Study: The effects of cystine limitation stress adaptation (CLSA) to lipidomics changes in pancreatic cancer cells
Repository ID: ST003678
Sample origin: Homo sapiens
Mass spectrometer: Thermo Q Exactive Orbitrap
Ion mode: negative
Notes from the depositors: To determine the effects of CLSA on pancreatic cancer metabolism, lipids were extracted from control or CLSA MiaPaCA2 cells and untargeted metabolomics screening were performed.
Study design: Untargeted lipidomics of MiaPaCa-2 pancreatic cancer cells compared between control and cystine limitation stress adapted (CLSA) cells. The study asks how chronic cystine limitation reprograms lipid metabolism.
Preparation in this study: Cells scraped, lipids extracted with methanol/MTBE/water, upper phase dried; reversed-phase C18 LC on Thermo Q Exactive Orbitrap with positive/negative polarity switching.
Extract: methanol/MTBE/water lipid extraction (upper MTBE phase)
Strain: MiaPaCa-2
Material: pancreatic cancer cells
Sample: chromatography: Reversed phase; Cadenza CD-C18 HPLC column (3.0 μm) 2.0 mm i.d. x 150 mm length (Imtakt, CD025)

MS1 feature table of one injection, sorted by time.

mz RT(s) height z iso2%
419.1564 646 1.7e5 - -
450.1620 646 1.6e5 - -
264.9344 646 1.5e5 - -
323.0906 646 1.5e5 - -
627.4141 646 1.5e5 - -
159.9798 646 1.3e5 - -
570.2420 646 9.8e4 - -
232.9449 646 9.2e4 - -
528.2306 646 8.1e4 - -
607.2986 646 7.2e4 - -
563.5062 649 3.9e5 - -
525.3799 649 2.3e5 - -
510.2202 649 2.2e5 - -
454.1938 649 2.0e5 - -
285.1344 649 1.6e5 - -
381.1325 649 1.2e5 - -
508.2040 649 1.1e5 - -
159.0083 649 1.1e5 - -
426.1726 652 2.2e5 - -
431.1558 652 1.0e5 - -
487.2187 652 8.9e4 - -
343.1767 652 8.1e4 - -
194.0829 652 7.9e4 - -
457.1709 652 7.5e4 - -
163.0522 655 1.1e5 - -
473.1654 655 6.6e4 - -
245.1397 655 6.5e4 - -
402.0070 655 6.1e4 - -
174.0860 658 6.9e4 - -
378.9188 658 6.9e4 - -
144.9244 660 4.3e5 - -
188.1017 660 1.0e5 - -
433.3329 660 9.4e4 - -
190.0154 660 5.6e4 - -
371.0964 664 7.8e4 - -
744.9571 664 7.5e4 - -
403.1233 664 6.7e4 - -
150.0569 664 5.8e4 - -
429.1387 666 1.2e5 - -
389.1075 666 8.5e4 - -
187.9426 666 5.6e4 - -
621.2791 666 5.5e4 - -
401.1071 667 1.1e5 - -
459.1492 667 9.3e4 - -
204.9572 667 9.3e4 - -
443.1545 667 8.6e4 - -
415.1230 667 6.2e4 - -
417.1399 667 5.8e4 - -
232.9321 667 5.8e4 - -
326.9041 667 5.5e4 - -
146.9670 669 3.6e5 - -
373.1127 669 6.4e4 - -
538.2518 669 6.2e4 - -
394.9766 669 5.8e4 - -
551.2704 669 5.8e4 - -
477.3438 671 2.2e5 1 -
445.1334 671 6.5e4 - -
434.1672 671 5.9e4 - -
211.1346 671 5.9e4 - -
257.0057 671 5.8e4 - -
517.1913 671 5.7e4 - -
230.9562 672 9.0e4 - -
790.5291 672 8.7e4 - -
144.0676 672 6.2e4 - -
195.0669 672 5.9e4 - -
449.2949 674 1.3e5 - -
487.1808 674 8.0e4 - -
152.0362 674 5.7e4 - -
145.9245 677 9.3e4 - -
189.9218 679 9.7e4 - -
156.9819 679 9.5e4 - -
260.9163 679 5.9e4 - -
381.1769 679 5.6e4 - -
641.4298 682 4.0e5 1 -
584.4182 682 2.6e5 1 -
447.3333 682 2.1e5 - -
358.9953 682 5.9e4 - -
393.2783 685 4.7e5 - -
429.3228 685 3.2e5 - -
420.2974 685 2.7e5 - -
319.0027 685 6.1e4 - -
395.2752 688 1.4e5 - -
471.2947 688 1.4e5 - -
311.9750 688 7.8e4 - -
447.0279 688 5.7e4 - -
469.0298 691 9.1e4 - -
263.0773 693 7.6e4 - -
391.0018 693 6.7e4 - -
315.2545 696 4.0e5 - -
414.1723 696 2.9e5 - -
189.9323 696 9.4e4 - -
561.2190 696 8.8e4 - -
365.1463 696 7.9e4 - -
230.9866 696 7.8e4 - -
505.1918 696 7.0e4 - -
297.1346 696 6.7e4 - -
323.0907 696 5.9e4 - -
269.2486 700 6.1e5 - -
478.3309 700 1.9e5 - -
207.9318 700 1.1e5 - -
232.9321 700 8.6e4 - -
457.2083 700 7.8e4 - -
508.3773 700 7.5e4 - -
212.9998 700 7.5e4 - -
437.0238 700 7.4e4 - -
307.0025 700 7.1e4 - -
405.1404 700 6.9e4 - -
187.9426 700 6.1e4 - -
357.1189 700 6.0e4 - -
285.2073 700 6.0e4 - -
341.1243 700 5.9e4 - -
183.1034 700 5.7e4 - -
176.9988 702 2.0e5 - -
387.0267 702 9.7e4 - -
301.0119 702 6.9e4 - -
319.0391 702 5.8e4 - -
545.2230 702 5.8e4 - -
362.1544 704 8.0e4 - -
323.1352 704 7.1e4 - -
241.1814 704 6.2e4 - -
159.9765 707 3.2e5 - -
445.2085 707 1.6e5 - -
489.2345 707 1.2e5 - -
387.2029 707 1.2e5 - -
156.9819 707 1.1e5 - -
415.1979 707 1.1e5 - -
431.2293 707 1.0e5 - -
315.1817 707 9.3e4 - -
419.2294 707 9.2e4 - -
405.2135 707 8.5e4 - -
241.0335 707 8.0e4 - -
304.1122 707 7.9e4 - -
399.1666 707 7.7e4 - -
371.9014 707 7.7e4 - -
551.2341 707 6.3e4 - -
487.2188 707 6.2e4 - -
623.2948 707 6.1e4 - -
345.1560 710 5.0e5 - -
243.1240 710 4.1e5 - -
217.0722 710 3.2e5 - -
479.2141 710 3.0e5 - -
373.1508 710 2.9e5 - -
502.2237 710 2.9e5 - -
447.2242 710 2.7e5 - -
303.1453 710 2.6e5 - -
183.0670 710 2.4e5 - -
461.2033 710 2.3e5 - -
199.0619 710 2.3e5 - -
217.1087 710 2.3e5 - -
253.1448 710 2.1e5 - -
203.0932 710 1.8e5 - -
271.0824 710 1.8e5 - -
299.1504 710 1.7e5 - -
505.2658 710 1.6e5 - -
299.9194 710 1.5e5 - -
287.1502 710 1.5e5 - -
385.1509 710 1.5e5 - -
465.2349 710 1.5e5 - -
473.2032 710 1.4e5 - -
535.2754 710 1.3e5 - -
423.3272 710 9.8e4 - -
443.1930 710 9.6e4 - -
591.2670 710 8.8e4 - -
429.1769 710 8.6e4 - -
473.2833 710 8.1e4 - -
269.1760 710 7.2e4 - -
299.1867 710 6.6e4 - -
507.2451 710 6.6e4 - -
371.1351 710 6.4e4 - -
379.1981 710 6.3e4 - -
257.1761 710 5.9e4 - -
273.1345 713 6.0e5 1 -
187.0619 713 5.1e5 - -
503.3589 713 4.7e5 - -
213.0775 713 4.2e5 - -
243.0876 713 4.1e5 - -
341.2701 713 4.0e5 - -
445.3178 713 3.8e5 - -
175.0619 713 3.7e5 - -
471.2944 713 3.7e5 - -
275.1137 713 3.6e5 - -
259.0824 713 3.5e5 - -
204.9737 713 3.4e5 - -
384.9358 713 3.3e5 - -
407.1932 713 3.3e5 - -
537.2554 713 3.1e5 - -
283.1189 713 3.0e5 - -
215.0568 713 2.9e5 - -
245.0669 713 2.9e5 - -
255.0877 713 2.8e5 - -
189.0412 713 2.7e5 - -
169.0515 713 2.5e5 - -
553.2499 713 2.3e5 - -
481.2296 713 2.3e5 - -
361.1872 713 2.3e5 - -
465.1983 713 2.3e5 - -
431.2993 713 2.3e5 - -
387.1666 713 2.1e5 - -
421.1720 713 2.0e5 - -
345.1197 713 2.0e5 - -
